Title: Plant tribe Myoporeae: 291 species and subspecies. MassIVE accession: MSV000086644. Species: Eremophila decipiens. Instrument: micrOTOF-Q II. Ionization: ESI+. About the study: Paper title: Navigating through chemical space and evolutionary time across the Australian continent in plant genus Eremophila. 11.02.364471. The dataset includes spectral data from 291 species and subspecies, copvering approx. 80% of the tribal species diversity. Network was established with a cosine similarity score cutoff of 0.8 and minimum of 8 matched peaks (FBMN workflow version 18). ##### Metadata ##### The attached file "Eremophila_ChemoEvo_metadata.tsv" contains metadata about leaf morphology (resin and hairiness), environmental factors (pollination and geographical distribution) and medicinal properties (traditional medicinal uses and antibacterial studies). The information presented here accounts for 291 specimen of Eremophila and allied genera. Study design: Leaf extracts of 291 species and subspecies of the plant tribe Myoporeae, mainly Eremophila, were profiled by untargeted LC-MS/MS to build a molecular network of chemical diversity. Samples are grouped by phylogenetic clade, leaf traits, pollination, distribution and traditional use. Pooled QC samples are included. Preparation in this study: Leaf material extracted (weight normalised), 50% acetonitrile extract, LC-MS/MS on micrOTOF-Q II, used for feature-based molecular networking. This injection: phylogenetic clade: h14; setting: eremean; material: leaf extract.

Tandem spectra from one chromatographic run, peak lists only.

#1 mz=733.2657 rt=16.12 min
531.133 1.00; 532.121 0.26; 549.143 0.62; 550.147 0.18; 655.236 0.26; 673.258 0.15; 673.380 0.13; 715.290 0.47; 716.277 0.26

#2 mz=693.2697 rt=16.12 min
545.151 0.10; 657.270 0.14; 658.267 0.05; 675.281 1.00; 676.289 0.37; 677.292 0.08

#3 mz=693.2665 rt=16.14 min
383.072 0.03; 545.143 0.14; 657.277 0.12; 658.290 0.03; 675.280 1.00; 676.278 0.36; 677.293 0.11

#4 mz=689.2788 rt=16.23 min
201.124 0.09; 505.147 1.00; 506.143 0.21; 629.268 0.16; 630.307 0.08; 643.740 0.13; 676.296 0.09

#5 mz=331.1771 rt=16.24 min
69.070 0.33; 189.055 1.00; 190.055 0.10; 201.053 0.16; 203.071 0.56; 207.067 0.59; 215.070 0.13; 217.085 0.13; 221.081 0.24; 222.082 0.10; 229.087 0.40; 231.100 0.11; 231.133 0.20; 243.101 0.10; 247.095 0.17; 257.118 0.19; 313.178 0.62; 313.238 0.11

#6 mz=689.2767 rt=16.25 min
109.098 0.05; 505.148 1.00; 505.447 0.05; 506.153 0.29; 506.224 0.16; 507.142 0.09; 507.202 0.07; 539.236 0.04; 583.944 0.04; 629.260 0.14; 630.290 0.05

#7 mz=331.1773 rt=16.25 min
69.071 0.27; 109.100 0.08; 163.040 0.10; 189.055 1.00; 190.060 0.11; 201.057 0.20; 203.072 0.37; 204.073 0.09; 207.064 0.62; 215.075 0.12; 217.084 0.10; 221.082 0.26; 229.086 0.34; 231.101 0.14; 243.098 0.14; 247.095 0.16; 257.122 0.13; 313.181 0.47

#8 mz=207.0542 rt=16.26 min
69.067 0.09; 79.054 0.20; 81.069 0.13; 91.054 0.10; 93.069 0.30; 95.086 0.10; 103.056 0.10; 105.070 0.50; 107.086 0.19; 115.054 0.12; 121.100 0.07; 123.116 0.08; 133.065 0.32; 143.051 0.10; 149.135 0.07; 161.060 0.48; 189.055 1.00; 190.059 0.16

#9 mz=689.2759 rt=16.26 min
505.149 1.00; 506.154 0.23; 507.161 0.04; 629.277 0.13; 630.255 0.05; 630.295 0.04

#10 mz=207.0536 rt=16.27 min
79.054 0.15; 81.070 0.09; 91.057 0.06; 93.070 0.20; 94.073 0.06; 95.084 0.07; 103.055 0.07; 105.070 0.50; 107.085 0.13; 109.101 0.06; 115.053 0.15; 133.064 0.45; 143.048 0.12; 149.130 0.06; 161.061 0.52; 162.063 0.06; 189.054 1.00; 190.061 0.09

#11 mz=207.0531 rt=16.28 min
77.039 0.12; 79.053 0.17; 81.070 0.09; 91.056 0.07; 93.072 0.17; 94.072 0.07; 95.086 0.12; 105.070 0.52; 107.085 0.08; 109.100 0.07; 115.054 0.15; 133.063 0.42; 143.050 0.09; 149.134 0.07; 161.059 0.50; 162.062 0.09; 189.056 1.00; 190.058 0.10

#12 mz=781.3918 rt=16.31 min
207.065 1.00; 207.182 0.04; 208.068 0.16; 219.057 0.04; 221.079 0.07; 233.082 0.04; 235.104 0.07; 247.099 0.05; 257.121 0.04; 275.134 0.08; 313.176 0.07; 331.190 0.76; 332.190 0.22; 394.247 0.03; 617.304 0.03

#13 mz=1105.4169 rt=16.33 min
147.063 0.05; 163.042 0.09; 309.107 0.09; 325.090 0.36; 326.115 0.06; 360.121 0.05; 361.121 0.07; 471.143 0.06; 588.246 0.06; 599.303 0.07; 617.306 1.00; 618.301 0.36; 618.497 0.05; 619.316 0.07; 635.299 0.09; 635.405 0.06; 636.366 0.06; 763.377 0.09

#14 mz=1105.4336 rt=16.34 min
163.042 0.07; 309.092 0.06; 325.094 0.29; 326.087 0.05; 326.135 0.04; 359.111 0.12; 471.152 0.06; 599.299 0.04; 617.306 1.00; 618.315 0.42; 619.300 0.12; 619.383 0.05; 635.321 0.06; 727.345 0.03; 763.365 0.04; 941.397 0.04; 960.398 0.03; 960.512 0.03

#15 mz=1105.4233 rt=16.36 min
163.038 0.09; 309.102 0.09; 325.090 0.29; 326.091 0.07; 359.111 0.06; 471.152 0.05; 599.305 0.03; 617.309 1.00; 617.557 0.03; 618.311 0.39; 619.316 0.09; 635.324 0.04; 763.368 0.06

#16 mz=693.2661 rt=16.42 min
674.263 0.14; 675.277 1.00; 675.433 0.17; 676.279 0.26; 691.243 0.13

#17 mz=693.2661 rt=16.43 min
545.136 0.12; 675.284 1.00; 676.286 0.32; 677.301 0.19

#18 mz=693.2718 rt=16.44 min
545.147 0.19; 657.256 0.08; 657.344 0.08; 675.284 1.00; 676.278 0.42; 676.510 0.11; 677.282 0.11; 691.259 0.09

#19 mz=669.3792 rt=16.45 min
81.076 0.07; 335.030 0.07; 353.108 0.08; 481.217 0.15; 482.217 0.11; 503.238 0.20; 504.251 0.12; 521.260 1.00; 521.338 0.19; 522.259 0.34; 523.271 0.16; 615.365 0.19; 633.390 0.43; 634.371 0.24; 635.376 0.08; 651.385 0.15; 651.511 0.07; 652.430 0.12

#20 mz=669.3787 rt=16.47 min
325.069 0.05; 391.114 0.06; 437.248 0.06; 481.223 0.16; 482.224 0.06; 503.248 0.24; 504.260 0.12; 506.262 0.06; 521.250 1.00; 522.260 0.35; 523.271 0.16; 524.282 0.05; 615.375 0.12; 633.375 0.42; 634.391 0.20; 635.387 0.09; 651.397 0.21; 652.392 0.15

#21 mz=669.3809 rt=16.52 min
391.116 0.09; 463.204 0.08; 481.228 0.10; 503.236 0.17; 504.259 0.07; 506.265 0.04; 507.235 0.05; 521.253 1.00; 522.257 0.28; 523.261 0.22; 524.265 0.06; 615.364 0.05; 616.374 0.06; 633.372 0.40; 634.381 0.24; 635.378 0.05; 651.384 0.17; 652.387 0.10

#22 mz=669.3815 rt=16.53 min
481.222 0.09; 481.307 0.05; 482.241 0.06; 503.247 0.12; 504.240 0.09; 505.260 0.05; 507.251 0.08; 521.251 1.00; 522.257 0.26; 523.274 0.17; 615.356 0.06; 616.382 0.05; 633.381 0.26; 634.387 0.21; 635.368 0.05; 651.376 0.12; 651.481 0.04; 652.384 0.05

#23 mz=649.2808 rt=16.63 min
163.043 0.77; 519.171 0.77; 631.315 0.81; 631.398 1.00; 647.347 0.97

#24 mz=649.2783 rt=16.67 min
519.163 0.44; 520.189 0.52; 548.221 0.37; 631.280 1.00; 632.271 0.43

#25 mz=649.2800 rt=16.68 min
458.302 0.55; 520.162 1.00; 647.270 0.87

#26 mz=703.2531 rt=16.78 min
501.117 1.00; 502.121 0.55; 502.187 0.17; 519.153 0.79; 520.136 0.29; 521.223 0.16; 542.748 0.16; 685.256 0.82

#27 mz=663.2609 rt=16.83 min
315.209 0.23; 627.238 0.26; 645.249 1.00; 646.273 0.45; 647.289 0.17

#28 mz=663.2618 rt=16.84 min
515.147 0.14; 627.260 0.21; 627.362 0.07; 645.262 1.00; 646.271 0.47; 647.273 0.16

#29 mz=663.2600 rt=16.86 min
109.102 0.04; 383.058 0.05; 383.151 0.04; 501.108 0.04; 515.126 0.14; 516.125 0.08; 603.440 0.04; 627.248 0.13; 645.275 1.00; 645.504 0.04; 646.278 0.41; 646.367 0.12; 646.561 0.04; 647.274 0.08; 648.290 0.04; 661.290 0.05

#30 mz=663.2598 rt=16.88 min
515.128 0.09; 516.142 0.06; 533.116 0.03; 627.261 0.14; 628.283 0.08; 645.269 1.00; 645.500 0.06; 646.274 0.49; 647.255 0.08

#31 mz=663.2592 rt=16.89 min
515.128 0.12; 516.131 0.03; 627.254 0.15; 627.420 0.03; 628.239 0.05; 628.288 0.06; 645.270 1.00; 645.564 0.04; 646.272 0.41; 647.269 0.07; 648.304 0.03

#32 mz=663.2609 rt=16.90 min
191.103 0.04; 265.165 0.04; 315.098 0.03; 355.276 0.04; 383.048 0.03; 383.082 0.04; 501.187 0.04; 515.133 0.13; 516.125 0.06; 627.252 0.25; 628.257 0.09; 645.272 1.00; 646.271 0.66; 647.266 0.09; 661.299 0.05

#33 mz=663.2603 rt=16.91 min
135.041 0.03; 315.075 0.04; 383.072 0.04; 497.868 0.03; 515.131 0.15; 516.146 0.06; 533.145 0.04; 627.274 0.14; 628.270 0.07; 645.270 1.00; 645.463 0.04; 645.676 0.04; 646.276 0.35; 647.286 0.08; 661.269 0.07

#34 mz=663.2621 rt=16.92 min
411.190 0.04; 515.138 0.12; 520.384 0.04; 574.002 0.04; 627.259 0.17; 628.260 0.06; 629.232 0.06; 645.268 1.00; 645.474 0.08; 646.274 0.36; 646.485 0.06; 647.291 0.11; 661.349 0.05

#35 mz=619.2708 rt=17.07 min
467.429 0.53; 601.296 1.00

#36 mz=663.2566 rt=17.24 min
131.050 0.32; 315.200 0.67; 333.205 0.37; 356.127 0.25; 465.276 0.29; 619.477 0.34; 627.243 0.33; 628.269 0.49; 645.261 1.00; 645.355 0.74; 646.283 0.84

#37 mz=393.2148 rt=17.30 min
177.052 0.07; 181.049 0.16; 203.072 0.43; 204.073 0.11; 207.065 0.08; 221.081 1.00; 222.082 0.13; 231.101 0.08; 235.095 0.07; 245.121 0.10; 247.127 0.07; 259.142 0.20; 315.194 0.50; 333.208 0.15; 334.200 0.08; 375.220 0.08; 376.258 0.33; 377.263 0.10

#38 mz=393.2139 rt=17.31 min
181.049 0.11; 189.051 0.07; 203.071 0.46; 205.079 0.08; 207.062 0.15; 217.082 0.09; 221.081 1.00; 222.085 0.14; 235.093 0.07; 245.156 0.13; 259.137 0.09; 287.200 0.11; 315.196 0.63; 316.202 0.08; 333.207 0.17; 375.222 0.12; 376.258 0.21; 377.261 0.09

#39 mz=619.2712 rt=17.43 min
216.089 1.00; 560.190 0.98

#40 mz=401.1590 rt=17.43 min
95.086 0.05; 105.032 0.12; 233.136 0.09; 251.141 0.05; 261.126 0.11; 279.139 1.00; 280.143 0.20; 280.204 0.08

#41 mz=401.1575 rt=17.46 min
105.036 0.10; 233.131 0.18; 251.140 0.05; 251.175 0.04; 261.127 0.16; 262.142 0.03; 279.136 1.00; 280.139 0.16; 281.144 0.03

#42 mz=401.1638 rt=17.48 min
105.034 0.05; 107.084 0.04; 125.101 0.04; 233.128 0.14; 234.130 0.04; 237.092 0.04; 261.125 0.16; 264.126 0.04; 279.136 1.00; 280.140 0.17; 281.149 0.04

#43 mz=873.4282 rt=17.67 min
191.072 0.47; 192.069 0.08; 203.070 0.08; 205.087 0.25; 206.090 0.06; 219.099 0.14; 259.127 0.12; 273.129 0.05; 297.198 0.10; 315.194 1.00; 315.300 0.05; 316.204 0.26; 328.158 0.06; 439.224 0.05

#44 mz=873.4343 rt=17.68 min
123.113 0.05; 191.068 0.51; 192.074 0.06; 203.066 0.05; 205.081 0.18; 219.101 0.07; 231.104 0.04; 245.131 0.04; 255.164 0.04; 259.137 0.12; 260.136 0.05; 272.134 0.04; 297.195 0.10; 315.195 1.00; 315.324 0.06; 316.198 0.20; 437.244 0.07

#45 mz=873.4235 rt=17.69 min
191.072 0.40; 192.072 0.05; 203.070 0.04; 205.087 0.16; 217.077 0.03; 217.116 0.04; 219.101 0.07; 231.098 0.07; 245.168 0.03; 259.135 0.04; 260.132 0.03; 297.182 0.08; 297.231 0.04; 315.197 1.00; 315.327 0.03; 316.196 0.20; 317.202 0.05; 438.246 0.05

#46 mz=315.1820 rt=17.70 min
67.054 0.15; 69.067 0.10; 109.101 1.00; 110.104 0.10; 147.079 0.25; 159.083 0.21; 161.096 0.14; 173.058 0.13; 185.129 0.07; 187.108 0.09; 189.089 0.08; 191.071 0.38; 203.067 0.20; 205.087 0.14; 207.105 0.08; 217.085 0.08; 219.107 0.07; 231.098 0.18

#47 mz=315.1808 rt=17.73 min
67.054 0.19; 81.071 0.08; 109.101 1.00; 110.104 0.10; 159.082 0.04; 189.093 0.05; 191.075 0.07; 205.089 0.03; 207.102 0.16; 231.102 0.07

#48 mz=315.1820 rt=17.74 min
67.054 0.14; 81.069 0.06; 109.101 1.00; 110.104 0.08; 161.098 0.03; 189.089 0.07; 191.070 0.04; 207.101 0.15; 208.106 0.03; 231.101 0.04

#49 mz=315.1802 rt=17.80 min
67.054 0.17; 81.070 0.06; 109.101 1.00; 110.105 0.10; 189.091 0.07; 207.102 0.15; 231.101 0.04

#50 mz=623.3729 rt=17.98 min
100.102 0.07; 110.102 0.05; 325.094 0.07; 327.136 0.05; 354.155 0.05; 367.153 0.07; 477.248 0.07; 478.273 0.08; 494.268 0.05; 494.324 0.06; 495.267 1.00; 496.279 0.30; 497.279 0.06; 577.370 0.05; 587.358 0.08; 605.310 0.06; 605.383 0.09; 607.406 0.08

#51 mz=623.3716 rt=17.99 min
193.095 0.06; 315.201 0.06; 317.189 0.06; 367.154 0.08; 455.261 0.06; 477.291 0.09; 494.269 0.06; 495.273 1.00; 495.415 0.07; 496.285 0.30; 497.292 0.07; 588.382 0.06; 589.374 0.07; 605.222 0.10; 605.382 0.12; 606.371 0.09; 607.374 0.08; 607.457 0.08

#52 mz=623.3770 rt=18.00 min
159.123 0.04; 315.187 0.06; 315.223 0.05; 316.199 0.04; 353.147 0.06; 365.145 0.06; 455.234 0.08; 477.269 0.05; 478.254 0.04; 494.255 0.07; 495.275 1.00; 495.551 0.06; 496.276 0.32; 497.273 0.06; 587.387 0.08; 588.381 0.06; 605.400 0.08; 607.393 0.04

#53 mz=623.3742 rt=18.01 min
195.181 0.06; 315.192 0.16; 365.275 0.06; 367.151 0.09; 437.237 0.10; 461.260 0.07; 477.259 0.09; 494.265 0.06; 495.274 1.00; 496.273 0.25; 496.349 0.11; 506.292 0.06; 577.385 0.07; 587.379 0.09; 589.385 0.11; 605.230 0.09; 605.289 0.08; 605.397 0.09

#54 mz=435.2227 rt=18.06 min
203.074 0.15; 205.082 0.09; 221.083 0.53; 222.083 0.11; 231.106 0.09; 245.082 0.18; 245.148 0.13; 259.135 0.15; 263.091 0.49; 264.101 0.08; 315.196 1.00; 316.201 0.27; 333.207 0.43; 334.211 0.09; 357.207 0.74; 358.209 0.23; 375.220 0.27; 417.227 0.20

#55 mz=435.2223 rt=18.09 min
203.069 0.17; 221.083 0.58; 222.086 0.12; 231.102 0.10; 245.084 0.17; 245.125 0.15; 259.131 0.18; 263.091 0.60; 264.092 0.11; 273.186 0.12; 315.196 0.99; 316.202 0.20; 333.202 0.20; 357.204 1.00; 358.209 0.28; 375.222 0.30; 376.223 0.11; 417.222 0.36

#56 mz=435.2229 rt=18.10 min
205.086 0.08; 217.079 0.17; 221.080 0.51; 231.104 0.10; 245.087 0.14; 259.136 0.12; 263.089 0.47; 264.097 0.12; 315.193 1.00; 316.196 0.19; 333.212 0.22; 334.223 0.08; 357.204 0.95; 358.211 0.25; 375.222 0.24; 376.224 0.15; 417.222 0.23; 418.229 0.08

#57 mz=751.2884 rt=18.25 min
343.181 0.05; 505.150 1.00; 506.163 0.29; 507.173 0.07; 629.277 0.13; 639.143 0.07

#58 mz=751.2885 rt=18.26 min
283.178 0.05; 505.148 1.00; 506.161 0.34; 507.150 0.06; 629.268 0.07; 629.329 0.06; 630.274 0.08

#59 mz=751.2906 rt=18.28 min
293.164 0.04; 505.151 1.00; 505.324 0.05; 506.153 0.29; 507.150 0.08; 629.270 0.16; 630.297 0.06

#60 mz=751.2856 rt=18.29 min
505.151 1.00; 506.152 0.28; 507.154 0.10; 629.285 0.11; 630.265 0.07
